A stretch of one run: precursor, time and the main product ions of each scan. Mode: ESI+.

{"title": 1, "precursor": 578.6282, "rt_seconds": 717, "mz_values": [97.1064,267.2494,268.2952,270.3169,282.3088,284.3245,295.3014,296.3320,300.3264,323.3395,324.3537,326.3748,338.3754,352.3949,562.6265,576.5930,576.6415,578.6242], "intensity_values": [327,370,1199,1060,394,646,327,606,2534,406,466,474,354,454,327,956,1653,10000]}

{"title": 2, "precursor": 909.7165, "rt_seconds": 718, "mz_values": [207.0997,335.2202,501.3516,525.3583,573.3696,575.5041,597.4851,780.5762,781.5945,782.5989,783.6077,784.6370,909.7167], "intensity_values": [874,331,646,547,309,350,306,341,10000,4875,1514,434,1014]}

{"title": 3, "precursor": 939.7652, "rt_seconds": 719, "mz_values": [207.0976,474.3681,525.3547,599.3817,807.6144,808.6144,809.6261,810.6261,811.6451,812.6514,813.6605,851.6930,852.7126,853.6899,921.7386,923.7732,936.7281,939.7676], "intensity_values": [3064,2274,2131,1906,10000,8892,9087,6895,7026,3821,1793,1752,2213,2910,2029,2561,2244,4343]}

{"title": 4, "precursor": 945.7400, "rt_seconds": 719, "mz_values": [461.3658,673.4810,685.4581,686.4582,701.4813,811.6397,812.6457,813.6678,815.6067,816.6069,817.6058,853.6838,854.6879,942.7697,942.8088,943.7274,943.8047,945.7268], "intensity_values": [1584,1647,5879,3140,1636,3130,2014,1544,10000,3762,2086,2004,1451,1892,1892,1871,1871,4243]}

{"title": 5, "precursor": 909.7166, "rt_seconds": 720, "mz_values": [207.0981,501.3512,503.3558,525.3539,597.4811,780.5870,781.5953,782.5991,783.6055,784.6066,909.7165], "intensity_values": [1013,940,399,967,366,427,10000,5122,1311,489,882]}

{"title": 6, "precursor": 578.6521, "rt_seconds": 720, "mz_values": [239.2435,268.2993,270.3185,271.3179,282.3115,284.3242,295.2989,296.3344,300.3238,312.3593,324.3533,326.3847,329.3581,338.3749,352.3970,563.6403,576.6442,578.6493], "intensity_values": [349,346,1177,329,349,436,552,748,2029,329,432,715,316,492,712,373,1500,10000]}

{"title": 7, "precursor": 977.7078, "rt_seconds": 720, "mz_values": [229.0791,301.2098,325.2139,326.2133,339.1868,373.2259,375.2397,525.3622,629.4691,653.4885,781.5940,782.5923,783.6038,905.7548,906.7587,907.7798,909.7220,910.7244], "intensity_values": [1197,3550,5791,2113,1566,1076,1277,1189,1638,2474,10000,7158,1719,2369,1727,1124,2152,1221]}

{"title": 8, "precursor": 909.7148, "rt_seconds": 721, "mz_values": [207.0987,501.3508,525.3504,526.3553,597.4781,598.4835,780.5983,781.5944,782.5974,783.6022,909.7166], "intensity_values": [792,760,762,330,571,325,383,10000,4983,1688,828]}

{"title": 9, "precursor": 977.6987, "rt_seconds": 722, "mz_values": [208.1051,301.2090,325.2077,326.2155,339.1864,373.2260,375.2499,629.4794,653.4688,654.4562,780.5838,781.5980,782.6012,783.6018,906.7416,907.7654,909.7106,910.7404], "intensity_values": [1079,3279,5278,1357,1182,1761,952,1929,2278,1246,1381,10000,6196,1786,1381,1460,2698,1611]}

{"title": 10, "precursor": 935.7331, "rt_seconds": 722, "mz_values": [207.1005,525.3557,526.3513,527.3647,601.5159,652.4644,653.4808,803.6085,804.5970,805.6166,806.6105,807.6114,808.6186,809.6198,810.6299,932.6985,933.7159,935.7227], "intensity_values": [681,1556,547,778,478,451,685,432,601,663,620,10000,5054,2654,575,524,1161,1517]}

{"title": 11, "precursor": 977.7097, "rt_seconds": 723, "mz_values": [207.0962,217.0816,301.2135,325.2127,326.2198,339.1840,341.2047,359.2575,629.4405,629.4774,653.4793,781.5960,782.6014,783.6037,905.7738,906.7721,909.7223,910.7219], "intensity_values": [1208,1383,3594,5693,1246,1414,1451,1254,1216,1816,1633,10000,3982,2288,1140,1718,2637,2203]}

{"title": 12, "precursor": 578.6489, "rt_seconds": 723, "mz_values": [175.0338,252.2697,267.2705,268.3022,270.3105,282.3235,296.3394,300.3241,324.3622,326.3513,326.3850,328.3606,341.3986,352.3984,426.4709,562.6326,576.6424,578.6515], "intensity_values": [263,364,709,449,373,307,291,2107,478,269,880,357,345,354,554,364,816,10000]}

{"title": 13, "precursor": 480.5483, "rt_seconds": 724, "mz_values": [123.1207,124.1161,228.2652,256.2945,270.3200,284.3301,285.3309,310.3492,311.3426,312.3701,328.3562,329.3603,338.3629,356.3900,357.3900,478.4873,478.5349,480.5504], "intensity_values": [138,103,435,472,128,250,123,198,123,125,2080,457,115,974,340,133,231,10000]}

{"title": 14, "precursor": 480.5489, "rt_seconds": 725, "mz_values": [123.1165,147.1207,156.1713,176.0600,228.2677,229.2708,244.2578,256.3011,257.3104,285.0443,310.3444,328.3566,329.3569,338.3727,352.3956,356.3853,357.3970,480.5482], "intensity_values": [83,89,111,89,214,108,111,405,111,91,202,2068,360,149,176,490,130,10000]}

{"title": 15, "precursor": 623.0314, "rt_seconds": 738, "mz_values": [158.9660,226.9534,289.9443,331.9497,351.9579,393.9646,395.9653,413.9771,415.9684,455.9810,457.9806,475.9931,477.9894,540.0045,541.0117,558.0175,620.6929,623.0332], "intensity_values": [764,1980,999,1965,1332,1885,771,1216,1448,2374,926,1784,3971,10000,1209,4299,756,8973]}

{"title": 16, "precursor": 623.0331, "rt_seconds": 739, "mz_values": [158.9662,287.9430,289.9420,290.9224,331.9496,351.9586,393.9688,413.9746,415.9706,455.9846,475.9911,477.9909,478.9938,540.0055,541.0147,558.0178,620.7092,623.0320], "intensity_values": [668,657,767,744,1214,1297,1673,1353,1108,1619,2188,2292,687,10000,1122,2184,939,8086]}

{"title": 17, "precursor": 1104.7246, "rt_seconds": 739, "mz_values": [101.0764,183.1521,226.9526,261.0232,265.2465,282.2744,300.2678,329.1974,352.8940,374.2322,442.8698,664.6188,665.6332,681.6534,682.6332,683.6335,684.6270], "intensity_values": [354,464,1204,323,378,1228,362,327,327,307,311,807,421,370,10000,4695,645]}

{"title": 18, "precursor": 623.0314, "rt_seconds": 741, "mz_values": [125.9907,245.9341,267.9457,292.9178,331.9541,353.9544,393.9715,411.9829,413.9773,415.9754,455.9885,457.9872,475.9929,477.9869,540.0066,541.0133,558.0170,623.0322], "intensity_values": [680,662,720,664,1509,1052,2100,788,1261,1615,3168,880,3325,5680,10000,1400,4004,9045]}

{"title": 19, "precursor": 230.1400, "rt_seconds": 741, "mz_values": [107.0618,108.0663,118.9639,119.9720,120.9771,124.0864,148.0883,149.0831,150.0823,150.9541,152.9680,157.0696,171.0949,172.0889,189.1164,213.1125,214.1036,230.1383], "intensity_values": [3755,992,463,865,500,3755,3291,2634,418,709,448,500,485,597,1224,470,418,10000]}

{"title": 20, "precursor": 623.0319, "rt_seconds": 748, "mz_values": [269.9371,289.9444,331.9532,351.9615,353.9559,393.9724,413.9775,414.9677,415.9729,455.9883,457.9803,475.9947,477.9877,478.9850,540.0047,541.0086,558.0157,623.0325], "intensity_values": [470,716,1269,964,640,2087,1621,434,1539,2000,768,2608,3734,565,10000,1136,3285,9227]}

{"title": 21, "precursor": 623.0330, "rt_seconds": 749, "mz_values": [289.9408,291.9395,331.9533,349.9647,351.9598,373.9615,393.9694,413.9768,415.9715,455.9869,475.9938,477.9883,478.9862,540.0054,541.0076,558.0162,559.0205,623.0302], "intensity_values": [594,455,1314,524,808,509,1924,1332,1673,1827,1921,4548,562,10000,1174,3370,463,9417]}

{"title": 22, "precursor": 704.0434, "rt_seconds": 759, "mz_values": [165.0032,170.9291,248.8927,335.1683,505.2083,570.7535,571.7889,579.3670,602.0192,603.0247,622.0259,642.7401,644.0111,645.0241,657.9883,661.0197,685.6887,685.9851], "intensity_values": [709,878,576,541,886,576,789,656,2350,851,1188,576,10000,745,567,576,612,567]}

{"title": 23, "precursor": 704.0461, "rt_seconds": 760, "mz_values": [140.9159,146.0022,349.9282,367.8692,403.8790,406.8939,470.1855,478.3488,533.9057,561.9749,569.6609,602.0177,602.0751,622.0194,623.0116,643.9487,644.0117,645.0209], "intensity_values": [701,654,719,673,608,654,562,922,636,590,885,1622,599,1724,608,636,10000,1410]}

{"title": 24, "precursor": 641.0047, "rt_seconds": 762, "mz_values": [233.1848,250.9427,278.9028,337.0132,402.7823,422.7649,439.2895,472.9581,474.7678,501.2269,517.9947,555.7348,598.9260,602.0294,603.0255,617.9593,622.0238,622.0674], "intensity_values": [986,937,1179,1066,1244,1212,1163,937,1277,937,1680,1147,953,10000,2003,1115,2681,1277]}

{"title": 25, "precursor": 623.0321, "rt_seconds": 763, "mz_values": [269.9377,287.9469,289.9441,331.9538,351.9584,373.9626,393.9713,395.9651,413.9760,415.9719,455.9865,457.9828,475.9944,477.9896,540.0056,541.0083,558.0161,623.0320], "intensity_values": [519,462,672,1213,893,488,2440,572,1593,1486,2288,648,2453,4011,9637,1210,3681,10000]}

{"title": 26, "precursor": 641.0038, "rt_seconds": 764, "mz_values": [216.1151,383.0414,393.9669,518.0034,525.0507,534.3223,540.0108,544.2850,582.0072,590.8281,602.0245,603.0246,622.0258,631.4918,641.0107], "intensity_values": [513,614,841,530,547,547,563,446,681,471,10000,681,1371,446,1656]}

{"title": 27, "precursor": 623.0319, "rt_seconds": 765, "mz_values": [125.9921,287.9481,289.9437,291.9372,331.9536,351.9596,373.9637,393.9702,413.9770,415.9722,455.9867,457.9813,475.9948,477.9899,540.0065,541.0070,558.0171,623.0323], "intensity_values": [475,657,676,482,1120,878,528,2332,1462,1407,1880,757,1941,3949,10000,1148,3114,8322]}

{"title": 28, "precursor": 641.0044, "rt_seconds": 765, "mz_values": [204.9320,271.9230,330.9961,335.2091,366.8796,379.0558,487.7950,496.9879,527.8914,575.1006,582.0179,592.4312,602.0206,603.0322,604.0198,617.9852,622.0269,641.0048], "intensity_values": [1031,869,913,1134,913,928,1016,1149,825,810,957,898,10000,2076,913,810,2681,1488]}

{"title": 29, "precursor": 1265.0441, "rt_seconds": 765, "mz_values": [622.0297,623.0129,644.0142,645.0136,851.7014,1051.5861], "intensity_values": [1770,395,10000,1534,381,329]}

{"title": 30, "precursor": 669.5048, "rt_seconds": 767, "mz_values": [390.3027,509.7974,510.7463,520.0043,540.0156,602.0200,622.0269,623.0275,624.0336,641.5174], "intensity_values": [403,303,349,385,466,1317,10000,2273,493,475]}

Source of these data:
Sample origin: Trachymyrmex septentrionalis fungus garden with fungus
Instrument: maXis
Strain: JKS1884
Method: C18 reverse phase, ESI positive, maXis Q-TOF
Extract: dichloromethane-methanol 2:1
Material: fungus garden
Title: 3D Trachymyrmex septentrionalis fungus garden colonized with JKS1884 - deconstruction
